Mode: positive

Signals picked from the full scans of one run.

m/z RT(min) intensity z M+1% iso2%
158.959 13.24 2.6e1 - - -
313.884 13.24 1.4e1 - - -
869.418 13.26 3.6e1 - - -
458.202 13.26 2.3e1 - - -
489.133 13.27 2.6e1 - - -
436.225 13.28 2.7e1 - - -
165.985 13.28 1.6e1 - - -
143.964 13.28 4.2e1 - - -
263.227 13.29 6.5e1 - - -
545.343 13.29 2.5e1 - - -
488.136 13.29 2.1e1 - - -
269.167 13.29 1.6e1 - - -
155.003 13.29 1.6e1 - - -
178.992 13.29 1.3e1 - - -
491.140 13.30 7.1e1 - - -
112.520 13.30 3.2e1 - - -
184.984 13.31 5.4e1 - - -
100.015 13.31 1.5e1 - - -
491.131 13.32 6.3e1 - - -
165.983 13.32 1.6e1 - - -
839.427 13.34 3.0e1 - - -
591.032 13.35 1.5e1 - - -
243.877 13.37 2.7e1 - - -
158.962 13.37 2.5e1 - - -
839.407 13.39 3.1e1 - - -
142.989 13.39 1.3e1 - - -
141.956 13.39 2.2e1 - - -
261.211 13.39 2.0e1 - - -
113.967 13.39 1.9e1 - - -
539.151 13.40 7.2e1 - - -
918.431 13.40 1.5e1 - - -
143.963 13.41 4.2e1 - - -
336.307 13.42 5.0e1 - - -
140.998 13.42 3.4e1 - - -
302.960 13.44 5.9e1 1 16 -
338.256 13.44 3.6e1 - - -
536.136 13.44 2.7e1 - - -
263.225 13.45 2.2e1 - - -
1021.383 13.47 2.8e1 - - -
448.228 13.48 6.7e1 - - -
917.426 13.48 4.2e1 - - -
313.249 13.48 3.4e1 - - -
290.595 13.49 5.4e1 - - -
101.075 13.49 2.1e1 - - -
241.873 13.49 1.5e1 - - -
685.056 13.49 1.5e1 - - -
223.980 13.49 1.5e1 - - -
966.453 13.50 6.6e1 1 37 -
536.147 13.50 2.5e1 - - -
571.429 13.50 1.3e1 - - -
507.216 13.50 3.0e1 - - -
967.443 13.51 2.2e1 - - -
467.234 13.51 2.1e1 - - -
639.080 13.51 1.9e1 - - -
580.167 13.51 1.9e1 - - -
100.018 13.51 1.4e1 - - -
1121.290 13.51 1.3e1 - - -
691.363 13.51 1.3e1 - - -
947.438 13.52 2.2e1 - - -
491.243 13.52 1.9e1 - - -
917.442 13.53 4.3e1 - - -
711.145 13.53 3.6e1 - - -
536.153 13.53 2.9e1 - - -
112.521 13.53 2.8e1 - - -
300.961 13.53 2.4e1 - - -
302.964 13.54 7.2e1 - - -
336.312 13.55 3.6e1 - - -
975.342 13.55 1.5e1 - - -
529.351 13.56 6.6e1 - - -
464.174 13.56 2.6e1 - - -
616.364 13.56 1.9e1 - - -
706.312 13.56 1.3e1 - - -
541.148 13.56 7.7e1 - - -
540.146 13.56 5.5e1 - - -
987.423 13.56 4.2e1 - - -
511.193 13.56 3.9e1 - - -
599.346 13.56 2.8e1 - - -
1022.341 13.56 2.3e1 - - -
113.970 13.56 1.5e1 - - -
145.952 13.56 1.4e1 - - -
271.084 13.57 5.9e1 - - -
888.456 13.57 3.5e1 - - -
600.357 13.57 2.1e1 - - -
506.216 13.58 7.6e1 - - -
966.444 13.58 5.8e1 - - -
304.959 13.58 4.1e1 - - -
705.288 13.58 2.0e1 - - -
485.231 13.58 1.5e1 - - -
143.962 13.59 4.1e1 - - -
673.378 13.59 1.5e1 - - -
917.426 13.60 3.5e1 - - -
473.229 13.60 1.9e1 - - -
290.598 13.61 6.0e1 2 41 -
417.211 13.61 4.9e1 - - -
839.406 13.61 2.3e1 1 71 -
158.959 13.61 1.9e1 - - -
141.987 13.62 2.8e1 - - -
113.016 13.62 2.1e1 - - -
537.151 13.63 4.8e1 1 51 -
507.224 13.63 2.5e1 - - -
145.957 13.63 1.7e1 - - -
182.958 13.64 2.7e1 - - -
290.592 13.65 5.6e1 - - -
917.443 13.65 4.2e1 - - -
578.148 13.65 3.7e1 1 41 -
988.419 13.65 3.4e1 - - -
291.593 13.65 2.9e1 - - -
506.223 13.66 7.7e1 - - -
987.428 13.66 4.3e1 - - -
599.358 13.67 2.2e1 - - -
685.061 13.67 2.0e1 - - -
966.460 13.67 5.3e1 - - -
540.158 13.68 4.8e1 - - -
918.415 13.68 2.2e1 - - -
673.377 13.68 1.9e1 - - -
417.214 13.69 5.9e1 - - -
511.185 13.69 3.3e1 - - -
313.247 13.69 3.3e1 - - -
947.449 13.69 1.9e1 - - -
158.963 13.69 1.7e1 - - -
711.148 13.70 2.5e1 - - -
300.959 13.70 2.2e1 - - -
302.966 13.71 6.9e1 - - -
270.585 13.71 2.3e1 - - -
139.992 13.72 6.0e1 - - -
113.967 13.72 1.8e1 - - -
115.969 13.72 3.1e1 - - -
277.205 13.72 2.6e1 - - -
435.227 13.72 2.2e1 - - -
241.875 13.72 1.7e1 - - -
100.016 13.72 1.5e1 - - -
418.220 13.73 1.6e1 - - -
545.338 13.75 2.2e1 - - -
165.983 13.75 1.7e1 - - -
339.274 13.75 1.4e1 - - -
138.975 13.75 1.3e1 - - -
243.878 13.76 3.0e1 - - -
158.002 13.76 1.6e1 - - -
417.219 13.78 6.4e1 - - -
745.354 13.78 5.2e1 - - -
965.433 13.78 2.1e1 - - -
543.324 13.78 4.8e1 - - -
747.374 13.78 1.9e1 - - -
223.983 13.78 1.9e1 - - -
617.367 13.78 1.8e1 - - -
457.197 13.79 2.4e1 - - -
544.337 13.79 1.8e1 - - -
142.989 13.79 1.5e1 - - -
895.327 13.79 1.3e1 - - -
525.331 13.80 4.5e1 - - -
418.213 13.80 1.4e1 - - -
337.252 13.81 5.4e1 - - -
184.983 13.81 5.3e1 - - -
263.229 13.81 2.7e1 - - -
280.255 13.82 1.4e1 - - -
156.990 13.82 1.3e1 - - -
182.962 13.83 3.3e1 - - -
145.952 13.83 2.1e1 - - -
839.424 13.84 2.4e1 - - -
483.238 13.84 2.3e1 - - -
743.377 13.86 1.3e1 - - -
223.985 13.87 2.1e1 - - -
385.263 13.87 1.5e1 - - -
491.146 13.88 2.1e1 - - -
143.961 13.90 6.2e1 - - -
113.017 13.90 3.1e1 - - -
243.879 13.91 4.0e1 - - -
182.964 13.91 3.4e1 - - -
158.963 13.91 1.6e1 - - -
101.075 13.92 2.4e1 - - -
435.243 13.92 1.4e1 - - -
100.015 13.93 1.6e1 - - -
840.422 13.94 1.3e1 - - -
245.870 13.94 2.1e1 - - -
156.993 13.95 1.5e1 - - -
182.960 13.97 2.9e1 - - -
141.979 13.99 4.6e1 - - -
112.520 13.99 3.5e1 - - -
550.342 13.99 2.4e1 - - -
317.189 13.99 2.0e1 - - -
649.359 13.99 1.4e1 - - -
633.369 14.00 5.8e1 - - -
634.355 14.00 2.0e1 - - -
184.982 14.00 7.8e1 - - -
600.363 14.00 5.4e1 - - -
617.373 14.00 5.0e1 - - -
616.357 14.00 4.2e1 - - -
895.355 14.00 1.7e1 - - -
383.233 14.01 1.4e1 - - -
186.978 14.02 3.9e1 - - -
223.981 14.02 2.8e1 - - -
491.130 14.04 1.8e1 - - -
113.967 14.05 1.5e1 - - -
251.117 14.06 2.6e1 - - -
264.232 14.07 6.5e1 - - -
411.175 14.07 5.4e1 - - -
356.273 14.07 5.0e1 - - -
445.096 14.07 2.8e1 - - -
384.215 14.07 2.8e1 - - -
384.706 14.07 1.3e1 - - -
